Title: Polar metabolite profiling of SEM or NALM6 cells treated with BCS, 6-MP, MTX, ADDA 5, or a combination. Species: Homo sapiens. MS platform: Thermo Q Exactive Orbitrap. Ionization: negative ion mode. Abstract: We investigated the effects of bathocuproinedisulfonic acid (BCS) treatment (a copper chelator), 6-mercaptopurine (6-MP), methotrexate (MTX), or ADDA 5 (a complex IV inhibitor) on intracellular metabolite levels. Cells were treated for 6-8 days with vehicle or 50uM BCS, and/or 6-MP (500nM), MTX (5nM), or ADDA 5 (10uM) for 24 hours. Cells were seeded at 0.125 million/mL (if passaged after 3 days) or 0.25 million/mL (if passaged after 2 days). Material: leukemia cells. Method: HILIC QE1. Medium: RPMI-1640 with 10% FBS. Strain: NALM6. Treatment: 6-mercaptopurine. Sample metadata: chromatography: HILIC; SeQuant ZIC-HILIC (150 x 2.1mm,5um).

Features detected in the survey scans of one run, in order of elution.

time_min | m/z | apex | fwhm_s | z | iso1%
0.33 | 394.966 | 4.8e6 | 36 | - | -
0.35 | 146.966 | 5.9e5 | 43 | - | -
0.63 | 135.030 | 2.1e6 | 43 | - | -
0.63 | 105.019 | 1.8e6 | 61 | 1 | 3
0.63 | 88.004 | 9.7e5 | 177 | - | -
0.65 | 80.965 | 1.7e6 | 37 | - | -
0.70 | 73.017 | 4.6e6 | 40 | - | -
0.92 | 73.017 | 3.9e6 | 25 | 1 | 3
0.95 | 169.992 | 2.8e6 | 43 | - | -
0.95 | 135.030 | 1.9e6 | 67 | - | -
1.22 | 94.981 | 4.4e6 | 32 | - | -
1.43 | 169.992 | 2.1e6 | 7 | - | -
1.52 | 172.958 | 7.1e5 | 58 | - | -
1.52 | 100.986 | 4.5e5 | 55 | - | -
1.57 | 128.035 | 3.6e6 | 121 | - | -
1.57 | 105.019 | 1.5e6 | 119 | - | -
1.57 | 99.020 | 4.6e5 | 98 | - | -
1.60 | 111.020 | 4.7e5 | 98 | - | -
1.71 | 122.036 | 5.4e5 | 50 | - | -
1.79 | 107.036 | 5.1e5 | 11 | - | -
1.81 | 883.536 | 1.1e6 | 8 | - | -
1.81 | 834.530 | 6.7e5 | 8 | - | -
1.81 | 835.535 | 6.1e5 | 8 | - | -
1.81 | 861.552 | 5.5e5 | 8 | - | -
1.84 | 885.552 | 4.9e6 | 13 | 1 | 54
1.84 | 654.304 | 3.4e6 | 8 | 1 | 29
1.84 | 484.307 | 3.3e6 | 5 | 1 | 21
1.84 | 325.185 | 2.2e6 | 9 | - | -
1.84 | 760.515 | 1.0e6 | 8 | - | -
1.84 | 534.304 | 9.0e5 | 7 | - | -
1.84 | 339.201 | 7.7e5 | 8 | 1 | 21
1.84 | 626.273 | 7.3e5 | 6 | 1 | 21
1.84 | 722.514 | 6.6e5 | 5 | - | -
1.84 | 434.309 | 6.5e5 | 6 | 1 | 24
1.84 | 226.030 | 6.1e5 | 4 | - | -
1.84 | 456.275 | 4.5e5 | 6 | - | -
1.84 | 863.566 | 4.5e5 | 6 | - | -
1.86 | 482.255 | 5.1e5 | 8 | 2 | 62
1.87 | 83.025 | 1.3e6 | 63 | - | -
1.87 | 81.046 | 7.0e5 | 6 | - | -
1.89 | 485.993 | 2.9e6 | 13 | 1 | 18
1.89 | 152.989 | 5.6e6 | 8 | - | -
1.89 | 275.980 | 5.4e6 | 5 | - | -
1.89 | 180.013 | 4.6e6 | 5 | - | -
1.89 | 394.007 | 4.2e6 | 4 | - | -
1.89 | 410.002 | 4.2e6 | 4 | - | -
1.89 | 210.041 | 4.1e6 | 6 | - | -
1.89 | 123.999 | 3.3e6 | 10 | - | -
1.89 | 408.981 | 3.2e6 | 5 | - | -
1.89 | 438.992 | 2.8e6 | 8 | 1 | 16
1.89 | 265.148 | 2.7e6 | 4 | - | -
1.89 | 224.003 | 2.6e6 | 6 | - | -
1.89 | 281.249 | 2.3e6 | 5 | 1 | 21
1.89 | 279.160 | 2.3e6 | 6 | 1 | 26
1.89 | 212.003 | 2.0e6 | 6 | - | -
1.89 | 311.169 | 1.9e6 | 8 | - | -
1.89 | 154.981 | 1.6e6 | 6 | - | -
1.89 | 248.080 | 1.5e6 | 6 | - | -
1.89 | 241.218 | 1.4e6 | 5 | - | -
1.89 | 268.984 | 1.4e6 | 3 | - | -
1.89 | 106.996 | 1.4e6 | 10 | - | -
1.89 | 426.988 | 1.0e6 | 6 | - | -
1.89 | 290.991 | 1.0e6 | 12 | - | -
1.89 | 334.002 | 9.8e5 | 8 | - | -
1.89 | 163.077 | 9.1e5 | 10 | - | -
1.89 | 395.969 | 8.6e5 | 7 | - | -
1.89 | 416.948 | 8.2e5 | 11 | - | -
1.89 | 95.980 | 6.9e5 | 6 | - | -
1.89 | 230.994 | 6.4e5 | 7 | - | -
1.89 | 229.977 | 6.2e5 | 5 | - | -
1.89 | 422.942 | 5.2e5 | 5 | - | -
1.89 | 76.970 | 4.9e5 | 29 | - | -
1.89 | 396.961 | 4.9e5 | 10 | - | -
1.89 | 91.727 | 4.8e5 | 6 | - | -
1.89 | 303.233 | 4.6e5 | 6 | - | -
1.89 | 275.014 | 4.5e5 | 8 | - | -
1.91 | 305.019 | 1.2e6 | 6 | - | -
1.92 | 276.988 | 5.2e6 | 5 | 1 | 10
1.92 | 391.025 | 3.8e6 | 8 | 1 | 28
1.92 | 260.993 | 3.5e6 | 5 | 1 | 15
1.92 | 277.181 | 3.1e6 | 4 | 1 | 12
1.92 | 420.034 | 2.8e6 | 8 | 1 | 19
1.92 | 227.202 | 2.7e6 | 5 | - | -
1.92 | 259.985 | 2.7e6 | 7 | - | -
1.92 | 447.135 | 2.6e6 | 5 | 1 | 26
1.92 | 199.171 | 2.0e6 | 13 | - | -
1.92 | 506.979 | 1.8e6 | 8 | - | -
1.92 | 382.998 | 1.6e6 | 5 | - | -
1.92 | 388.061 | 1.4e6 | 11 | 1 | 30
1.92 | 341.061 | 1.4e6 | 8 | - | -
1.92 | 337.013 | 1.2e6 | 8 | - | -
1.92 | 363.978 | 1.2e6 | 6 | - | -
1.92 | 269.249 | 1.1e6 | 5 | - | -
1.92 | 297.153 | 1.1e6 | 8 | - | -
1.92 | 239.129 | 9.1e5 | 3 | - | -
1.92 | 253.218 | 8.7e5 | 8 | - | -
1.92 | 288.016 | 8.3e5 | 6 | - | -
1.92 | 225.010 | 7.6e5 | 5 | - | -
1.92 | 269.213 | 7.5e5 | 8 | - | -
1.92 | 251.096 | 7.1e5 | 6 | - | -
1.92 | 321.002 | 6.7e5 | 4 | - | -
1.92 | 271.228 | 5.9e5 | 8 | - | -
1.92 | 316.011 | 5.9e5 | 9 | - | -
1.92 | 312.291 | 5.8e5 | 11 | - | -
1.92 | 689.154 | 5.5e5 | 5 | - | -
1.92 | 227.998 | 5.4e5 | 5 | - | -
1.92 | 297.244 | 5.3e5 | 10 | - | -
1.92 | 423.232 | 4.8e5 | 8 | - | -
1.92 | 303.016 | 4.6e5 | 8 | - | -
1.94 | 698.008 | 9.3e5 | 8 | - | -
1.94 | 409.986 | 5.0e5 | 8 | - | -
1.95 | 74.025 | 9.1e5 | 16 | - | -
1.95 | 87.009 | 4.8e5 | 18 | - | -
1.97 | 245.972 | 2.7e6 | 3 | - | -
1.97 | 682.013 | 2.4e6 | 9 | 1 | 39
1.97 | 257.982 | 1.6e6 | 8 | - | -
1.97 | 410.979 | 7.8e5 | 11 | - | -
1.97 | 374.246 | 4.1e6 | 3 | - | -
1.97 | 456.975 | 2.5e6 | 8 | - | -
1.97 | 310.175 | 1.1e6 | 4 | - | -
1.97 | 458.971 | 8.0e5 | 11 | - | -
1.97 | 332.975 | 6.7e5 | 11 | - | -
1.97 | 318.998 | 5.3e5 | 12 | - | -
2.03 | 309.171 | 6.5e6 | 3 | - | -
2.03 | 245.972 | 5.5e6 | 4 | - | -
2.03 | 283.265 | 5.3e6 | 4 | 1 | 21
2.03 | 334.033 | 2.5e6 | 6 | - | -
2.03 | 154.981 | 2.3e6 | 6 | - | -
2.03 | 229.959 | 2.2e6 | 6 | - | -
2.03 | 193.008 | 2.2e6 | 6 | - | -
2.03 | 269.140 | 1.9e6 | 5 | - | -
2.03 | 352.972 | 1.8e6 | 2 | - | -
2.03 | 80.965 | 1.8e6 | 6 | - | -
2.03 | 393.023 | 1.7e6 | 2 | - | -
2.03 | 255.114 | 1.6e6 | 6 | - | -
2.03 | 239.060 | 1.6e6 | 5 | - | -
2.03 | 259.985 | 1.6e6 | 4 | - | -
2.03 | 349.978 | 1.5e6 | 11 | - | -
2.03 | 277.181 | 1.5e6 | 3 | - | -
2.03 | 300.045 | 1.4e6 | 6 | - | -
2.03 | 260.993 | 1.4e6 | 4 | - | -
2.03 | 289.998 | 1.4e6 | 8 | - | -
2.03 | 185.155 | 1.2e6 | 10 | - | -
2.03 | 227.202 | 1.1e6 | 4 | - | -
2.03 | 279.160 | 1.1e6 | 3 | - | -
2.03 | 223.029 | 1.1e6 | 4 | - | -
2.03 | 239.129 | 1.1e6 | 4 | - | -
2.03 | 498.291 | 1.1e6 | 5 | 1 | 32
2.03 | 503.974 | 1.0e6 | 10 | - | -
2.03 | 395.001 | 9.1e5 | 6 | - | -
2.03 | 270.208 | 9.0e5 | 5 | - | -
2.03 | 295.156 | 8.9e5 | 4 | - | -
2.03 | 286.066 | 8.5e5 | 6 | - | -
2.03 | 253.145 | 8.4e5 | 5 | - | -
2.03 | 297.100 | 8.4e5 | 5 | - | -
2.03 | 299.115 | 8.4e5 | 9 | - | -
2.03 | 185.987 | 8.3e5 | 14 | - | -
2.03 | 447.135 | 8.2e5 | 3 | - | -
2.03 | 213.150 | 7.9e5 | 6 | - | -
2.03 | 395.969 | 7.7e5 | 3 | - | -
2.03 | 249.150 | 7.4e5 | 8 | - | -
2.03 | 197.003 | 7.2e5 | 66 | - | -
2.03 | 198.005 | 7.1e5 | 6 | - | -
2.03 | 317.060 | 6.8e5 | 5 | - | -
2.03 | 551.958 | 6.7e5 | 7 | - | -
2.03 | 229.977 | 6.7e5 | 3 | - | -
2.03 | 233.057 | 6.6e5 | 5 | - | -
2.03 | 410.996 | 6.5e5 | 5 | - | -
2.03 | 500.279 | 6.4e5 | 8 | - | -
2.03 | 289.981 | 6.3e5 | 10 | - | -
2.03 | 241.145 | 6.2e5 | 8 | - | -
2.03 | 413.065 | 6.1e5 | 8 | - | -
2.03 | 251.483 | 6.0e5 | 8 | - | -
2.03 | 256.056 | 6.0e5 | 6 | - | -
2.03 | 287.050 | 5.9e5 | 4 | - | -
2.03 | 227.166 | 5.9e5 | 10 | - | -
2.03 | 325.166 | 5.7e5 | 5 | - | -
2.03 | 639.901 | 5.6e5 | 6 | - | -
2.03 | 243.197 | 5.5e5 | 10 | - | -
2.03 | 481.998 | 5.4e5 | 5 | - | -
2.03 | 240.034 | 5.2e5 | 5 | - | -
2.03 | 457.977 | 4.7e5 | 10 | - | -
2.03 | 329.127 | 4.6e5 | 5 | - | -
2.03 | 515.992 | 4.5e5 | 5 | - | -
2.03 | 281.176 | 4.5e5 | 6 | - | -
2.03 | 126.020 | 4.4e5 | 10 | - | -
2.05 | 332.072 | 3.7e6 | 5 | - | -
2.05 | 376.062 | 3.5e6 | 4 | 1 | 17
2.05 | 289.102 | 3.1e6 | 4 | 1 | 20
2.05 | 360.031 | 1.6e6 | 5 | - | -
2.05 | 448.308 | 5.9e5 | 7 | - | -
2.05 | 269.105 | 5.7e5 | 5 | - | -
2.05 | 584.358 | 5.6e5 | 14 | - | -
2.05 | 330.056 | 5.5e5 | 8 | - | -
2.05 | 242.052 | 3.7e6 | 5 | - | -
2.05 | 85.004 | 2.1e6 | 19 | - | -
2.05 | 135.030 | 2.0e6 | 21 | - | -
2.08 | 103.004 | 6.0e5 | 6 | - | -
2.11 | 693.110 | 2.4e6 | 5 | 1 | 38
2.11 | 277.083 | 2.2e6 | 4 | 1 | 15
2.11 | 448.083 | 2.2e6 | 13 | 1 | 18
2.11 | 409.047 | 1.7e6 | 4 | 1 | 18
2.11 | 457.054 | 1.6e6 | 3 | - | -
2.11 | 249.088 | 1.4e6 | 6 | 1 | 17
2.11 | 274.066 | 1.1e6 | 4 | - | -
2.11 | 439.057 | 7.9e5 | 11 | 1 | 12
2.11 | 174.017 | 7.1e5 | 6 | - | -
2.11 | 359.172 | 6.7e5 | 4 | 1 | 23
2.11 | 389.128 | 5.2e5 | 5 | - | -
2.11 | 317.044 | 4.6e5 | 6 | - | -
2.16 | 129.092 | 6.0e6 | 6 | - | -
2.16 | 165.041 | 5.9e6 | 5 | - | -
2.16 | 228.161 | 4.0e6 | 4 | 1 | 12
2.16 | 272.051 | 4.0e6 | 4 | 1 | 14
2.16 | 197.996 | 3.8e6 | 5 | - | -
2.16 | 254.052 | 3.3e6 | 4 | - | -
2.16 | 316.040 | 3.3e6 | 13 | - | -
2.16 | 378.023 | 3.2e6 | 8 | 1 | 17
2.16 | 171.103 | 3.0e6 | 6 | - | -
2.16 | 284.051 | 2.8e6 | 4 | 1 | 13
2.16 | 254.023 | 2.7e6 | 4 | 1 | 15
2.16 | 106.041 | 2.2e6 | 6 | - | -
2.16 | 318.056 | 2.0e6 | 4 | 1 | 13
2.16 | 212.075 | 1.9e6 | 13 | - | -
2.16 | 381.982 | 1.6e6 | 5 | 1 | 11
2.16 | 288.046 | 1.6e6 | 4 | - | -
2.16 | 177.067 | 1.5e6 | 6 | - | -
2.16 | 438.992 | 1.5e6 | 8 | 1 | 15
2.16 | 393.982 | 1.3e6 | 6 | 1 | 15
2.16 | 109.041 | 1.2e6 | 86 | - | -
2.16 | 257.982 | 9.5e5 | 4 | - | -
2.16 | 479.092 | 9.1e5 | 4 | 1 | 23
2.16 | 239.546 | 8.9e5 | 6 | - | -
2.16 | 534.084 | 8.7e5 | 10 | 1 | 27
2.16 | 429.088 | 8.6e5 | 8 | 1 | 19
2.16 | 224.039 | 8.5e5 | 4 | - | -
2.16 | 149.010 | 7.5e5 | 6 | - | -
2.16 | 314.061 | 7.3e5 | 8 | - | -
2.16 | 582.095 | 5.7e5 | 6 | 1 | 25
2.16 | 670.094 | 5.2e5 | 6 | - | -
2.16 | 556.327 | 5.0e5 | 11 | - | -
2.16 | 349.050 | 4.9e5 | 4 | - | -
2.16 | 256.156 | 4.8e5 | 6 | - | -
2.16 | 433.098 | 4.7e5 | 5 | - | -
2.16 | 221.082 | 4.5e5 | 5 | - | -
2.18 | 366.023 | 1.9e6 | 6 | 1 | 17
2.18 | 255.061 | 1.5e6 | 6 | 1 | 16
2.18 | 443.039 | 6.9e5 | 6 | - | -
2.18 | 289.933 | 4.6e5 | 6 | - | -
2.19 | 362.046 | 3.4e6 | 5 | 1 | 13
2.19 | 458.068 | 2.7e6 | 4 | 1 | 25
2.19 | 279.045 | 2.6e6 | 6 | 1 | 12
2.19 | 232.073 | 2.4e6 | 5 | - | -
2.19 | 304.040 | 2.0e6 | 6 | 1 | 18
2.19 | 348.067 | 1.7e6 | 8 | 1 | 17
2.19 | 527.035 | 1.6e6 | 5 | 1 | 25
2.19 | 547.954 | 1.6e6 | 6 | 1 | 25
2.19 | 430.072 | 1.5e6 | 3 | 1 | 24
2.19 | 400.062 | 1.5e6 | 4 | - | -
2.19 | 214.145 | 1.5e6 | 6 | - | -
2.19 | 526.167 | 1.4e6 | 5 | 1 | 20
2.19 | 163.077 | 1.3e6 | 10 | - | -
2.19 | 386.083 | 9.3e5 | 4 | - | -
2.19 | 392.056 | 8.9e5 | 8 | - | -
2.19 | 414.078 | 8.0e5 | 5 | - | -
2.19 | 428.057 | 7.6e5 | 5 | 1 | 8
2.19 | 321.073 | 7.0e5 | 10 | 1 | 26
2.19 | 246.089 | 6.9e5 | 7 | - | -
2.19 | 543.030 | 6.2e5 | 6 | 1 | 12
2.19 | 180.030 | 6.1e5 | 10 | - | -
2.19 | 312.055 | 6.0e5 | 5 | - | -
2.19 | 504.073 | 5.7e5 | 5 | 1 | 39
2.19 | 296.024 | 5.5e5 | 6 | - | -
2.19 | 348.002 | 5.2e5 | 6 | - | -
2.19 | 321.019 | 5.1e5 | 5 | - | -
2.19 | 390.041 | 4.6e5 | 8 | - | -
2.19 | 241.085 | 4.6e5 | 5 | - | -
2.24 | 106.017 | 6.7e6 | 5 | - | -
2.24 | 167.046 | 6.6e6 | 13 | - | -
2.24 | 491.107 | 6.2e6 | 5 | 1 | 22
2.24 | 226.018 | 6.2e6 | 5 | - | -
2.24 | 123.057 | 5.6e6 | 5 | - | -
2.24 | 115.077 | 5.5e6 | 6 | - | -
2.24 | 112.041 | 4.9e6 | 5 | - | -
2.24 | 381.002 | 4.7e6 | 5 | 1 | 24
2.24 | 164.059 | 4.5e6 | 8 | - | -
2.24 | 259.034 | 4.2e6 | 4 | - | -
2.24 | 123.020 | 4.0e6 | 5 | - | -
2.24 | 267.063 | 3.2e6 | 4 | 1 | 15
2.24 | 267.099 | 3.0e6 | 4 | 1 | 10
2.24 | 260.050 | 2.7e6 | 9 | - | -
2.24 | 505.122 | 2.3e6 | 4 | 1 | 31
2.24 | 140.035 | 2.3e6 | 5 | - | -
2.24 | 119.025 | 2.1e6 | 13 | - | -
2.24 | 471.993 | 2.1e6 | 6 | - | -
2.24 | 139.051 | 2.1e6 | 22 | - | -
2.24 | 117.046 | 2.0e6 | 6 | - | -
2.24 | 339.084 | 2.0e6 | 5 | 1 | 16
2.24 | 428.002 | 1.9e6 | 5 | 1 | 21
2.24 | 229.023 | 1.6e6 | 5 | 1 | 15
2.24 | 86.025 | 1.5e6 | 6 | - | -
2.24 | 381.982 | 1.5e6 | 3 | - | -
2.24 | 290.061 | 1.5e6 | 5 | - | -
2.24 | 303.065 | 1.4e6 | 4 | - | -
2.24 | 520.068 | 1.4e6 | 4 | 1 | 34
2.24 | 295.899 | 1.4e6 | 7 | - | -
2.24 | 157.087 | 1.3e6 | 11 | - | -
2.24 | 225.034 | 1.2e6 | 3 | - | -
2.24 | 584.111 | 1.1e6 | 6 | 1 | 34
2.24 | 108.046 | 1.1e6 | 11 | - | -
2.24 | 550.078 | 1.1e6 | 8 | 1 | 29
2.24 | 245.972 | 1.0e6 | 4 | - | -
2.24 | 507.102 | 1.0e6 | 3 | 1 | 40
2.24 | 167.038 | 1.0e6 | 10 | - | -
2.24 | 231.975 | 8.2e5 | 5 | - | -
2.24 | 323.089 | 7.4e5 | 5 | - | -
2.24 | 134.047 | 7.4e5 | 138 | - | -
2.24 | 293.078 | 7.3e5 | 5 | - | -
2.24 | 239.031 | 7.1e5 | 2 | - | -
2.24 | 275.069 | 7.1e5 | 7 | - | -
2.24 | 373.992 | 7.0e5 | 5 | - | -
2.24 | 238.049 | 6.6e5 | 3 | - | -
2.24 | 561.095 | 6.5e5 | 5 | - | -
2.24 | 351.003 | 6.3e5 | 4 | - | -
2.24 | 271.980 | 6.2e5 | 8 | - | -
2.24 | 275.008 | 6.2e5 | 5 | - | -
2.24 | 256.073 | 5.9e5 | 4 | - | -
2.24 | 271.057 | 5.9e5 | 5 | - | -
2.24 | 398.004 | 5.7e5 | 8 | - | -
2.24 | 287.052 | 5.6e5 | 5 | - | -
2.24 | 350.046 | 5.5e5 | 5 | - | -
2.24 | 421.018 | 5.5e5 | 5 | - | -
2.24 | 600.106 | 5.4e5 | 6 | - | -
2.24 | 351.084 | 4.9e5 | 5 | - | -
2.24 | 247.036 | 4.8e5 | 5 | - | -
2.24 | 291.045 | 4.6e5 | 5 | - | -
2.24 | 572.110 | 4.4e5 | 5 | - | -
2.27 | 497.094 | 5.0e6 | 5 | 1 | 27
2.27 | 661.057 | 1.3e6 | 6 | - | -
2.27 | 551.056 | 8.9e5 | 4 | - | -
2.27 | 513.068 | 8.6e5 | 4 | - | -
2.27 | 237.006 | 7.7e5 | 5 | - | -
2.27 | 125.036 | 6.3e5 | 6 | - | -
2.27 | 515.034 | 5.5e5 | 6 | - | -
2.27 | 435.062 | 5.2e5 | 6 | - | -
2.32 | 498.097 | 1.1e6 | 3 | - | -
2.32 | 382.995 | 4.8e5 | 3 | - | -
2.34 | 274.003 | 1.2e6 | 3 | - | -
2.35 | 95.025 | 2.1e6 | 16 | - | -
2.37 | 272.051 | 5.7e6 | 4 | - | -
2.37 | 279.993 | 4.7e6 | 3 | 1 | 9
2.37 | 561.149 | 4.5e6 | 3 | 1 | 26
2.37 | 278.013 | 4.3e6 | 4 | 1 | 13
2.37 | 491.107 | 3.7e6 | 3 | - | -
2.37 | 126.996 | 3.5e6 | 8 | - | -
2.37 | 324.019 | 3.3e6 | 5 | 1 | 11
2.37 | 259.034 | 3.1e6 | 3 | - | -
2.37 | 413.954 | 3.0e6 | 4 | 1 | 17
2.37 | 201.973 | 2.9e6 | 6 | - | -
2.37 | 94.030 | 2.8e6 | 6 | - | -
2.37 | 197.013 | 2.7e6 | 6 | - | -
2.37 | 380.057 | 2.7e6 | 9 | 1 | 19
2.37 | 129.056 | 2.5e6 | 13 | - | -
2.37 | 560.993 | 2.4e6 | 3 | 1 | 27
2.37 | 175.025 | 2.3e6 | 8 | - | -
2.37 | 168.013 | 2.2e6 | 8 | - | -
2.37 | 176.035 | 2.2e6 | 8 | - | -
2.37 | 93.046 | 2.0e6 | 6 | - | -
2.37 | 137.063 | 2.0e6 | 6 | - | -
2.37 | 267.099 | 1.8e6 | 3 | - | -
2.37 | 471.993 | 1.7e6 | 4 | 1 | 26
2.37 | 111.057 | 1.7e6 | 6 | - | -
2.37 | 229.023 | 1.6e6 | 6 | - | -
2.37 | 407.002 | 1.6e6 | 3 | - | -
2.37 | 148.994 | 1.6e6 | 6 | - | -
2.37 | 490.882 | 1.5e6 | 3 | 1 | 32
2.37 | 137.060 | 1.5e6 | 6 | - | -
2.37 | 428.002 | 1.4e6 | 4 | 1 | 18
2.37 | 552.094 | 1.4e6 | 5 | 1 | 24
2.37 | 290.061 | 1.2e6 | 4 | - | -
2.37 | 534.047 | 1.2e6 | 3 | - | -
2.37 | 193.026 | 1.1e6 | 6 | - | -
2.37 | 107.025 | 1.1e6 | 14 | - | -
2.37 | 263.068 | 1.0e6 | 4 | - | -
2.37 | 577.144 | 8.9e5 | 3 | - | -
2.37 | 393.041 | 8.6e5 | 8 | - | -
2.37 | 164.989 | 8.4e5 | 5 | - | -
2.37 | 151.047 | 8.1e5 | 5 | - | -
2.37 | 222.982 | 8.0e5 | 3 | - | -
2.37 | 322.003 | 7.8e5 | 5 | - | -
2.37 | 198.041 | 7.6e5 | 6 | - | -
2.37 | 340.068 | 7.4e5 | 3 | - | -
2.37 | 166.064 | 7.3e5 | 6 | - | -
2.37 | 199.010 | 7.3e5 | 6 | - | -
2.37 | 120.033 | 7.3e5 | 6 | - | -
2.37 | 84.046 | 7.3e5 | 6 | - | -
2.37 | 172.052 | 7.1e5 | 11 | - | -
2.37 | 385.036 | 7.0e5 | 3 | - | -
2.37 | 618.116 | 6.7e5 | 8 | 1 | 43
2.37 | 326.976 | 6.3e5 | 3 | - | -
